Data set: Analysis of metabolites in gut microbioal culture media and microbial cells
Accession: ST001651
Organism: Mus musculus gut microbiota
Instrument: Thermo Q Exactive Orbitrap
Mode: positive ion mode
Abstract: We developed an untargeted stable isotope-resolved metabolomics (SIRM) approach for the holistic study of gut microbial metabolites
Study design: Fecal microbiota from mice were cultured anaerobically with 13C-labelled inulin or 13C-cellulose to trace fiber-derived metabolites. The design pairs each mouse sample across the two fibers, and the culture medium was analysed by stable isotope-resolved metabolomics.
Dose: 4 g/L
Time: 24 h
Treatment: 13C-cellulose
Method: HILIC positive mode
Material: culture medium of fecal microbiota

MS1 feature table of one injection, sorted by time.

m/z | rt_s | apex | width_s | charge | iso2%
127.0632 | 295 | 1.1e6 | 11 | - | -
261.1583 | 295 | 7.6e5 | 11 | - | -
77.0385 | 295 | 6.5e5 | 10 | - | -
326.1705 | 295 | 4.5e5 | 14 | - | -
115.0544 | 296 | 5.1e5 | 6 | - | -
164.0738 | 297 | 2.0e6 | 16 | - | -
166.1446 | 297 | 1.6e6 | 21 | - | -
200.0913 | 297 | 1.2e6 | 14 | - | -
133.1077 | 297 | 9.8e5 | 17 | - | -
252.1278 | 297 | 9.6e5 | 10 | - | -
120.1166 | 297 | 9.2e5 | 26 | - | -
237.0864 | 297 | 8.6e5 | 17 | - | -
263.0808 | 297 | 7.6e5 | 20 | - | -
147.0551 | 297 | 7.2e5 | 26 | - | -
259.1283 | 299 | 3.2e6 | 19 | 1 | -
120.0763 | 299 | 2.1e6 | 21 | - | -
121.0781 | 299 | 1.4e6 | 23 | - | -
157.0969 | 299 | 1.3e6 | 24 | - | -
162.0549 | 299 | 1.1e6 | 19 | - | -
120.0448 | 299 | 8.2e5 | 20 | - | -
217.1179 | 299 | 7.4e5 | 17 | - | -
248.0693 | 299 | 7.3e5 | 31 | - | -
249.1228 | 299 | 6.3e5 | 20 | - | -
206.1019 | 299 | 5.7e5 | 9 | - | -
166.1093 | 299 | 4.6e5 | 14 | - | -
170.0810 | 299 | 4.4e5 | 13 | - | -
166.0282 | 300 | 1.9e6 | 14 | - | -
120.0461 | 300 | 1.2e6 | 21 | - | -
254.1240 | 300 | 5.3e5 | 13 | - | -
137.0455 | 302 | 3.5e6 | 4 | - | -
207.1125 | 302 | 8.2e5 | 23 | - | -
104.0578 | 302 | 5.4e5 | 16 | - | -
170.0919 | 302 | 4.9e5 | 13 | - | -
145.0969 | 302 | 4.3e5 | 24 | - | -
114.0664 | 303 | 3.5e6 | 13 | - | -
103.0545 | 303 | 2.9e6 | 9 | - | -
107.0494 | 303 | 2.2e6 | 21 | - | -
190.0860 | 303 | 8.6e5 | 14 | - | -
121.0708 | 303 | 8.4e5 | 10 | - | -
91.0541 | 303 | 8.2e5 | 17 | - | -
175.1160 | 303 | 7.2e5 | 16 | - | -
121.0648 | 303 | 6.8e5 | 14 | - | -
216.0857 | 303 | 6.7e5 | 27 | - | -
209.1281 | 303 | 6.7e5 | 16 | - | -
119.0729 | 303 | 6.4e5 | 23 | - | -
128.1074 | 303 | 6.3e5 | 17 | - | -
265.1388 | 303 | 5.6e5 | 10 | - | -
527.2152 | 303 | 5.5e5 | 20 | - | -
550.2202 | 303 | 5.4e5 | 16 | - | -
257.1124 | 303 | 5.4e5 | 23 | - | -
123.0805 | 303 | 5.3e5 | 13 | - | -
166.3000 | 303 | 4.8e5 | 16 | - | -
561.2031 | 303 | 4.5e5 | 26 | - | -
118.0652 | 305 | 3.4e6 | 20 | - | -
167.0833 | 305 | 2.8e6 | 21 | 1 | -
252.1086 | 305 | 2.2e6 | 14 | - | -
189.0865 | 305 | 1.1e6 | 14 | - | -
132.0525 | 305 | 1.1e6 | 19 | - | -
174.1128 | 305 | 9.8e5 | 24 | - | -
136.0755 | 305 | 8.2e5 | 16 | - | -
148.0755 | 305 | 7.3e5 | 7 | - | -
188.0679 | 305 | 6.9e5 | 9 | - | -
77.0385 | 305 | 6.6e5 | 7 | - | -
208.0826 | 305 | 6.6e5 | 9 | - | -
133.0316 | 305 | 6.4e5 | 21 | - | -
320.1629 | 305 | 6.1e5 | 14 | - | -
212.1389 | 305 | 5.3e5 | 23 | - | -
166.0917 | 306 | 3.2e6 | 23 | - | -
326.0367 | 306 | 1.1e6 | 19 | - | -
166.0614 | 306 | 6.2e5 | 6 | - | -
132.0925 | 306 | 6.0e5 | 9 | - | -
113.1075 | 306 | 5.6e5 | 16 | - | -
103.0545 | 307 | 2.0e6 | 10 | - | -
302.1241 | 309 | 2.7e6 | 13 | 1 | -
166.0304 | 309 | 1.2e6 | 21 | - | -
385.1416 | 309 | 9.7e5 | 58 | - | -
334.1322 | 309 | 9.7e5 | 19 | - | -
564.2265 | 309 | 7.2e5 | 13 | - | -
269.1430 | 309 | 5.8e5 | 6 | - | -
140.0556 | 310 | 1.5e6 | 11 | - | -
213.0979 | 310 | 9.3e5 | 37 | - | -
193.0969 | 310 | 7.6e5 | 11 | - | -
166.0996 | 310 | 6.9e5 | 23 | - | -
276.1367 | 310 | 5.8e5 | 13 | - | -
395.1913 | 312 | 1.5e6 | 10 | - | -
151.0421 | 312 | 8.1e5 | 27 | - | -
224.1389 | 312 | 6.0e5 | 24 | - | -
224.1275 | 312 | 4.6e5 | 17 | - | -
268.1398 | 313 | 1.9e6 | 17 | - | -
303.1696 | 313 | 1.3e6 | 61 | - | -
186.0759 | 313 | 1.1e6 | 19 | - | -
141.0592 | 313 | 9.6e5 | 13 | - | -
322.1501 | 313 | 5.5e5 | 17 | - | -
503.2676 | 313 | 4.6e5 | 10 | - | -
501.2365 | 313 | 4.4e5 | 13 | - | -
144.1017 | 315 | 4.0e6 | 21 | - | -
237.0977 | 315 | 1.2e6 | 13 | - | -
139.0524 | 315 | 9.8e5 | 4 | - | -
530.2427 | 315 | 8.2e5 | 16 | - | -
137.0266 | 315 | 6.1e5 | 16 | - | -
